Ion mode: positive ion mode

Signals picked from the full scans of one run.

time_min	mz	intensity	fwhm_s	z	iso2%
15.64	365.274	4.1e1	5	-	-
15.64	339.338	3.9e1	6	-	-
15.64	427.379	3.2e1	6	-	-
15.64	686.160	3.0e1	4	-	-
15.65	559.481	9.8e1	30	-	-
15.65	650.632	9.6e1	9	-	-
15.65	422.356	7.2e1	13	-	-
15.65	585.490	7.0e1	8	-	-
15.65	686.642	6.2e1	5	-	-
15.65	583.571	6.0e1	6	-	-
15.65	434.358	5.5e1	17	-	-
15.65	415.294	5.4e1	10	-	-
15.65	371.275	4.5e1	7	-	-
15.65	704.508	4.1e1	4	-	-
15.65	688.490	3.4e1	4	-	-
15.66	542.435	1.2e2	4	-	-
15.66	575.516	1.1e2	6	-	-
15.66	465.394	9.8e1	7	-	-
15.66	477.401	8.7e1	30	-	-
15.66	670.582	6.9e1	4	-	-
15.66	489.395	6.1e1	3	-	-
15.66	698.596	6.0e1	5	-	-
15.66	474.392	6.0e1	5	-	-
15.66	554.431	4.9e1	3	-	-
15.66	327.253	3.4e1	4	-	-
15.66	368.308	3.4e1	5	-	-
15.66	525.382	3.2e1	3	-	-
15.67	573.486	1.2e2	6	-	-
15.67	595.560	9.2e1	4	-	-
15.67	449.362	7.2e1	3	-	-
15.67	556.569	4.6e1	5	-	-
15.68	505.440	9.4e1	6	-	-
15.68	601.520	8.6e1	8	-	-
15.68	633.585	7.7e1	16	-	-
15.68	415.286	5.4e1	10	-	-
15.68	397.326	5.3e1	5	-	-
15.68	631.576	5.3e1	4	-	-
15.68	651.633	4.9e1	7	-	-
15.68	702.656	4.8e1	5	-	-
15.68	406.329	4.6e1	11	-	-
